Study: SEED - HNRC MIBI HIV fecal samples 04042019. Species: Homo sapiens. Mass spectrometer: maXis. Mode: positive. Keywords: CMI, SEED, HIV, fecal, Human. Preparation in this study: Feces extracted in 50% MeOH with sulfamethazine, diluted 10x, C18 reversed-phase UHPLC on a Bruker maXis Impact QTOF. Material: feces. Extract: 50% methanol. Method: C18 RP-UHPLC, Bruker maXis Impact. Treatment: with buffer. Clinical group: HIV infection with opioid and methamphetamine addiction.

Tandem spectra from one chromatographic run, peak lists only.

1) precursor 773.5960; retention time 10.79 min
#|m/z|intensité (%)
1|223.068|5
2|226.953|6
3|355.067|6
4|420.261|4
5|639.499|11
6|640.500|4
7|702.522|15
8|703.509|5
9|770.522|4
10|771.580|4
11|773.599|100

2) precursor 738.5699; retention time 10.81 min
#|m/z|intensité (%)
1|80.950|17
2|82.946|11
3|419.259|11
4|420.260|9
5|454.295|4
6|664.544|3
7|669.420|8
8|675.499|14
9|676.509|5
10|679.539|20
11|680.536|9
12|701.515|100
13|702.522|31
14|703.527|14
15|738.575|78

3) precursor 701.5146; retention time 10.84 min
#|m/z|intensité (%)
1|216.925|5
2|337.238|8
3|355.072|9
4|371.099|5
5|419.259|31
6|438.281|5
7|449.288|4
8|467.309|4
9|496.337|5
10|554.379|4
11|562.530|7
12|625.405|6
13|701.516|100

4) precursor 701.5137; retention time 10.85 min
#|m/z|intensité (%)
1|218.915|6
2|267.016|6
3|299.066|7
4|347.199|5
5|355.068|12
6|419.255|26
7|420.259|11
8|438.289|8
9|449.284|6
10|467.299|7
11|496.332|5
12|562.519|12
13|563.530|7
14|607.474|7
15|701.514|100

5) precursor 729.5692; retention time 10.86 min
#|m/z|intensité (%)
1|607.473|3
2|685.442|100
3|686.445|61
4|687.446|14
5|706.153|3
6|729.570|25

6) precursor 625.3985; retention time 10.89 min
#|m/z|intensité (%)
1|393.976|3
2|415.981|2
3|455.991|3
4|477.995|5
5|540.011|14
6|558.024|6
7|622.033|99
8|623.037|24
9|625.397|100

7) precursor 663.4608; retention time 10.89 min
#|m/z|intensité (%)
1|277.215|3
2|325.214|4
3|327.226|3
4|363.172|3
5|383.143|7
6|384.148|3
7|439.208|27
8|440.211|11
9|495.272|100
10|496.274|31
11|497.279|9
12|551.332|60
13|552.335|21
14|553.336|4
15|607.397|41
16|607.471|10
17|608.404|16
18|608.469|4
19|609.403|4
20|660.531|11
21|661.541|3
22|663.461|15

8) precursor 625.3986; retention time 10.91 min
#|m/z|intensité (%)
1|393.974|3
2|415.978|2
3|455.990|3
4|475.996|2
5|477.989|4
6|540.011|12
7|541.010|3
8|558.019|4
9|622.034|100
10|623.037|25
11|625.398|92

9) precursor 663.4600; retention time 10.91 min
#|m/z|intensité (%)
1|277.219|5
2|325.218|9
3|327.230|6
4|363.180|4
5|383.147|11
6|439.208|34
7|440.213|8
8|495.271|100
9|496.273|36
10|497.283|6
11|551.333|78
12|552.336|33
13|553.340|4
14|607.397|34
15|607.470|9
16|608.402|19
17|608.478|4
18|609.403|10
19|660.535|5
20|661.473|3
21|661.538|4
22|663.456|16

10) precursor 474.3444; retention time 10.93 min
#|m/z|intensité (%)
1|208.045|15
2|209.052|7
3|210.053|1
4|471.332|1
5|474.345|100

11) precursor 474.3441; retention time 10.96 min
#|m/z|intensité (%)
1|208.045|15
2|209.052|8
3|210.054|1
4|474.344|100

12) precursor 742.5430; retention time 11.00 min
#|m/z|intensité (%)
1|80.949|1
2|216.925|1
3|419.259|2
4|460.287|20
5|461.289|6
6|607.474|2
7|674.605|2
8|742.541|100

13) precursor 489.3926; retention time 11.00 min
#|m/z|intensité (%)
1|156.074|10
2|158.966|10
3|322.056|10
4|362.089|8
5|489.392|100

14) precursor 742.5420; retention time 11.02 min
#|m/z|intensité (%)
1|216.924|2
2|460.283|21
3|461.282|4
4|615.510|3
5|616.508|2
6|671.426|1
7|742.543|100

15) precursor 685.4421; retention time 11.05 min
#|m/z|intensité (%)
1|216.931|7
2|615.499|46
3|616.499|10
4|625.396|7
5|685.442|100

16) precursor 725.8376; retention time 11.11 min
#|m/z|intensité (%)
1|216.923|10
2|226.952|10
3|287.184|5
4|669.418|6
5|685.441|38
6|686.450|25
7|725.837|100

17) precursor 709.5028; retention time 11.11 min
#|m/z|intensité (%)
1|200.963|14
2|206.896|14
3|218.917|12
4|233.188|26
5|625.393|18
6|641.515|100
7|642.515|29
8|706.488|32
9|707.171|44
10|707.483|19
11|707.577|18

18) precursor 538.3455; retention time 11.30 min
#|m/z|intensité (%)
1|281.297|19
2|282.281|100
3|283.285|19
4|299.307|19
5|300.309|6
6|538.347|30

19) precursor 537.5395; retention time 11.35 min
#|m/z|intensité (%)
1|281.297|18
2|282.281|100
3|283.284|19
4|299.307|20
5|300.311|5
6|537.539|3

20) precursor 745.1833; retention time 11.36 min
#|m/z|intensité (%)
1|226.949|7
2|327.235|15
3|609.489|10
4|745.182|100

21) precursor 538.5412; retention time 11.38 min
#|m/z|intensité (%)
1|281.297|15
2|282.281|100
3|283.285|18
4|284.288|2
5|299.306|22
6|300.309|5

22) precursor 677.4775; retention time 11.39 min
#|m/z|intensité (%)
1|327.228|91
2|328.232|18
3|329.234|3
4|609.487|100
5|610.488|35
6|611.487|8

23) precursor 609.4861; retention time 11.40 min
#|m/z|intensité (%)
1|327.229|100
2|328.233|22
3|329.236|3
4|609.486|38

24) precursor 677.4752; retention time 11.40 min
#|m/z|intensité (%)
1|226.955|3
2|327.229|100
3|328.231|22
4|609.373|3
5|609.485|92
6|610.487|36
7|611.487|9

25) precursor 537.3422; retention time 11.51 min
#|m/z|intensité (%)
1|281.299|3
2|282.282|17
3|283.282|5
4|284.286|1
5|299.308|4
6|300.308|1
7|499.277|1
8|535.324|1
9|537.342|100

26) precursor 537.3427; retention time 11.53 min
#|m/z|intensité (%)
1|127.037|1
2|188.068|1
3|281.295|2
4|282.280|12
5|283.282|2
6|299.305|2
7|425.217|1
8|535.321|1
9|537.342|100

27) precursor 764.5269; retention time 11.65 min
#|m/z|intensité (%)
1|158.963|7
2|226.951|5
3|764.526|100

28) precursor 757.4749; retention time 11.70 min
#|m/z|intensité (%)
1|380.751|3
2|757.474|100

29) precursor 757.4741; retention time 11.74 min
#|m/z|intensité (%)
1|226.949|4
2|757.478|100

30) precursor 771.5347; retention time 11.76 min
#|m/z|intensité (%)
1|643.541|6
2|644.539|5
3|771.533|100
